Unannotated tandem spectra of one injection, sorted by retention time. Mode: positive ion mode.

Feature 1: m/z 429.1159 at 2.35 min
65.9615 26
114.0913 238
162.0288 47
203.7606 22
228.1593 37
232.0704 119
239.7903 28
241.8798 25
289.0680 51
429.1154 999

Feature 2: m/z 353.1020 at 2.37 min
64.0804 112
71.0134 83
105.0337 999
160.0518 50
161.0596 267
185.0594 88
187.0389 148
203.0699 139
213.0542 66
231.0656 144

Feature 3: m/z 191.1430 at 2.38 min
69.0340 304
81.0703 190
107.0858 374
121.1012 271
131.0854 182
133.1011 999
137.0959 189
149.1325 239
173.1323 478
191.1428 641

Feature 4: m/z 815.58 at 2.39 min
814.5773 999
815.5804 872

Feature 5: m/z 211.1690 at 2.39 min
81.0703 182
95.0859 306
107.0858 174
109.1014 999
119.0856 187
133.1012 160
135.1168 657
137.0961 186
151.1481 167
175.1480 165

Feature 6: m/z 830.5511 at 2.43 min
64.0063 164
89.0606 12
98.1338 11
205.8686 10
259.9464 10
315.0522 13
336.9608 10
410.4453 14
830.5516 999

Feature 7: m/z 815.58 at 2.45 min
64.9722 42
155.1543 6
388.6766 7
485.0888 7
694.8171 8
815.5802 999

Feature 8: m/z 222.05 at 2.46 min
162.0309 156
163.0388 104
179.0337 52
190.0259 999
207.0287 153
208.0364 914

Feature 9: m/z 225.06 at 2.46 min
162.0311 54
163.0345 197
164.0430 83
190.0261 138
191.0295 999
192.0312 212
208.0363 90
209.0401 822
210.0418 222

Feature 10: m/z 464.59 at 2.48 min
222.0527 262
223.0606 999
224.0641 121
251.0391 194
260.0447 855
263.9948 132
265.0018 137
269.0500 227
282.0053 513
300.0162 124

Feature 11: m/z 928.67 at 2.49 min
927.6627 917
928.6652 999

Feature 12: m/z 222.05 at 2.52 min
162.0310 151
163.0388 100
179.0339 47
190.0260 999
207.0288 156
208.0365 942

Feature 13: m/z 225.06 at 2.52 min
162.0309 48
163.0343 184
164.0429 75
180.0371 43
190.0259 139
191.0294 999
192.0309 193
208.0356 86
209.0399 847
210.0416 204

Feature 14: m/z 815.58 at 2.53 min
357.2644 7
363.2574 7
411.9931 8
496.3585 7
815.5801 999

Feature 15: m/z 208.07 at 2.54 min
136.0518 107
148.0517 125
151.0753 707
152.0787 115
163.0388 90
179.0701 521
180.0735 95
191.0337 124
192.0414 302
208.0684 999

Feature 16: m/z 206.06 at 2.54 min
136.0518 143
148.0517 167
151.0752 999
163.0387 189
163.0752 95
178.0623 185
179.0701 905
191.0337 391
192.0415 466
206.0573 150

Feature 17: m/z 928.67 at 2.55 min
927.6614 965
928.6646 999

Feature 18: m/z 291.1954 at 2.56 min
67.0549 540
81.0704 817
107.0859 454
109.0649 454
119.0856 722
135.0803 999
145.1016 482
149.0960 688
273.1846 454
291.1949 832

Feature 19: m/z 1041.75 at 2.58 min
1040.2892 7
1040.7458 875
1041.7483 999

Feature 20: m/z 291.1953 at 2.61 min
81.0703 992
93.0702 602
105.0699 526
119.0856 821
135.0805 592
145.1009 561
147.0801 522
149.0959 586
273.1849 497
291.1944 999

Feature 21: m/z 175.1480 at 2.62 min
55.0549 34
69.0704 158
81.0703 48
95.0858 41
105.0701 128
107.0858 37
119.0856 589
133.1010 543
147.1167 89
175.1479 999

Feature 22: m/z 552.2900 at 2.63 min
114.0913 132
228.1597 14
281.0999 26
341.1206 323
342.1219 86
395.2028 16
467.2306 17
521.2714 63
522.2759 25
552.2858 999

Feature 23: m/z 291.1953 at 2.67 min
57.0341 594
81.0702 771
93.0701 632
109.0647 540
119.0855 623
131.0856 558
135.0801 999
145.1007 526
149.0956 548
291.1951 959

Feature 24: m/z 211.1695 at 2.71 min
63.9009 205
71.0498 527
81.0340 191
81.0705 185
105.0701 276
107.0858 999
119.0854 143
133.1012 162
135.1169 276
175.1480 248

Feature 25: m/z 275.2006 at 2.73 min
81.0703 304
91.0546 344
93.0702 300
95.0859 252
105.0700 853
119.0857 641
133.1010 881
147.1166 955
159.1168 225
275.2005 999

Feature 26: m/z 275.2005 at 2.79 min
81.0703 322
91.0544 436
93.0702 236
105.0701 803
107.0855 295
119.0856 890
133.1011 999
147.1165 939
159.1170 274
275.2001 969

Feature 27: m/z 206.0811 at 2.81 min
145.0520 241
146.0601 19
162.0550 32
173.0469 352
174.0507 20
191.0574 320
192.0605 16
206.0809 999

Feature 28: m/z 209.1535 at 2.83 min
69.0340 84
81.0339 108
107.0856 107
109.0649 98
121.1011 120
149.0958 91
149.1321 78
165.1272 999
203.9379 199
209.1532 150

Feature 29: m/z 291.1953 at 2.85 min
81.0702 670
107.0858 617
109.0649 689
119.0856 707
131.0856 568
135.0803 999
149.0959 666
151.0754 824
207.1379 566
291.1950 709

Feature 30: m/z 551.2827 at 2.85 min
85.0288 57
287.0542 196
288.0573 55
341.1205 999
551.2833 684

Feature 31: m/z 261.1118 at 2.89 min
141.0697 96
157.0649 44
159.0800 92
169.0646 116
174.0674 106
186.0675 120
189.0906 402
201.0907 999
219.1011 600
261.1097 87

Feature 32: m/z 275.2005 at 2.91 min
81.0704 317
91.0546 261
93.0700 247
95.0857 279
105.0700 600
119.0855 555
133.1010 682
147.1167 636
161.1325 240
275.1998 999

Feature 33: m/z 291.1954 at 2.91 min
81.0703 358
93.0701 302
95.0858 296
109.0649 337
119.0858 360
131.0857 376
135.0802 568
145.1013 306
149.0964 430
291.1949 999

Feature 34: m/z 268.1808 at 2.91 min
74.0969 999
175.1227 140
195.0915 480
268.1803 152

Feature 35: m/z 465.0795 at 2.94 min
63.9486 427
114.0918 113
403.0421 999
404.0436 110
417.0580 180
419.0346 130
421.0500 64
434.0569 53

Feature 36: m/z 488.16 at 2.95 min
193.0492 509
221.0445 230
295.0605 252
320.0308 676
323.0541 417
336.0273 303
348.0258 501
351.0491 428
379.0447 999
380.0514 669

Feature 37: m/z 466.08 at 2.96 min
114.0912 53
391.0427 42
403.0419 999
404.0446 382
417.0568 178
419.0370 77
421.0487 50
434.0568 48
435.0699 57

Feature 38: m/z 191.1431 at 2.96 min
71.0497 312
107.0857 653
109.1014 685
121.1013 536
131.0855 377
133.1011 339
135.0803 361
147.1167 255
173.1323 532
191.1429 999

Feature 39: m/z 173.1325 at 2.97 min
105.0702 35
119.0856 46
131.0855 517
132.0886 29
144.0933 25
145.1011 152
158.1089 152
173.1324 999

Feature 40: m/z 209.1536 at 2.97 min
107.0857 135
109.0650 999
109.1014 137
135.0805 219
149.1325 110
151.1116 424
173.1326 113
191.1428 385
203.9385 233
209.1534 147

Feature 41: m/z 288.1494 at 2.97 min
94.0654 106
195.0914 999
196.0950 61
288.1490 672

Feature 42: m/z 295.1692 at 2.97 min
133.1012 272
207.1165 208
225.1262 164
235.1120 189
252.1502 134
262.1354 226
267.1737 211
277.1583 999
280.1454 246
295.1659 902

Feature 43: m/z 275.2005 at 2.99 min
81.0703 432
91.0546 426
95.0857 297
105.0701 888
107.0856 330
119.0855 718
133.1011 868
145.1012 304
147.1166 662
275.2007 999

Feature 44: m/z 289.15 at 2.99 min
94.0654 107
195.0915 999
196.0948 210
289.1522 223

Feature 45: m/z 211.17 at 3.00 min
63.9977 207
69.0705 173
81.0702 239
95.0858 387
107.0859 208
109.1013 999
119.0858 236
133.1010 207
135.1168 614
137.0960 192

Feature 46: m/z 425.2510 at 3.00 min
95.0858 35
114.0914 134
209.1660 21
425.2513 999

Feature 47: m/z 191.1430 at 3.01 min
71.0497 162
107.0858 425
109.1014 589
121.1011 376
131.0854 362
133.1011 313
135.0804 553
147.1167 189
173.1322 507
191.1428 999

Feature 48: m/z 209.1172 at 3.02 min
67.0548 357
79.0547 508
81.0703 494
93.0702 902
95.0858 999
107.0857 746
135.1166 759
145.1009 614
163.1115 502
203.9381 463

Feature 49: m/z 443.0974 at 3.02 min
193.0495 999
221.0443 958
320.0312 241
323.0546 171
336.0260 161
351.0495 219
365.0287 368
379.0445 444
380.0522 627
397.0551 453

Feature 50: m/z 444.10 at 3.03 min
193.0494 999
194.0528 193
221.0443 836
222.0482 194
320.0308 186
365.0284 345
379.0444 300
380.0513 556
381.0575 218
397.0551 320

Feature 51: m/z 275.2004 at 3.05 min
81.0703 236
91.0546 338
95.0859 214
105.0701 673
119.0856 592
133.1011 786
145.1010 214
147.1166 715
161.1322 216
275.2002 999

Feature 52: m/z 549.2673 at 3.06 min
204.9496 33
257.9288 33
339.1037 46
341.1200 507
342.1254 34
349.7765 34
453.8753 35
523.0278 34
547.1645 34
549.2679 999

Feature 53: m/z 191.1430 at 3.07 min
69.0339 112
107.0857 259
109.1014 135
121.1011 149
131.0853 203
133.1009 128
135.0806 194
149.0957 106
173.1324 243
191.1427 999

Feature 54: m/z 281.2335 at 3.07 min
72.0812 244
114.1026 357
115.0867 96
140.0813 72
221.2008 322
222.1849 999
223.1883 77
264.2065 347
281.2329 404

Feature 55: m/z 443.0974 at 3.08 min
114.0915 299
193.0492 820
221.0439 999
320.0314 296
351.0516 133
365.0276 403
379.0431 440
380.0510 783
383.0724 125
397.0548 478

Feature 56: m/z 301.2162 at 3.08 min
93.0701 330
95.0857 195
109.1012 220
119.0855 325
145.1010 245
157.1010 120
159.1171 260
241.1952 404
283.2059 430
301.2150 999

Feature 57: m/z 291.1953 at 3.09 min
81.0703 616
93.0702 464
95.0858 501
107.0493 734
107.0857 468
119.0854 459
131.0853 454
135.0802 999
149.0959 800
291.1945 991

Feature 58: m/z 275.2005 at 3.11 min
81.0703 249
91.0545 322
95.0859 232
105.0701 660
119.0855 680
133.1011 777
145.1011 255
147.1166 787
161.1323 298
275.2001 999

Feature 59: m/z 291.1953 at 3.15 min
81.0703 777
93.0701 572
95.0857 529
107.0493 514
119.0854 742
135.0802 999
145.1011 474
149.0961 724
273.1838 519
291.1945 920

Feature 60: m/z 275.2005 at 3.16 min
81.0702 415
91.0545 455
93.0700 313
95.0858 306
105.0699 737
119.0855 719
133.1010 999
145.1009 324
147.1165 714
275.2000 933

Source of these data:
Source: Euphorbiaceae
Mass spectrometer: Q-Exactive Plus
Preparation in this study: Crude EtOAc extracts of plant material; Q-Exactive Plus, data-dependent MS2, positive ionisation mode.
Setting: New Caledonia
Extract: ethyl acetate
Method: Q-Exactive Plus, ddMS2, positive mode
Material: plant crude extract
Data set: New Caledonian Euphorbiaceae part1
Tags: euphorbiaceae, new-caledonia
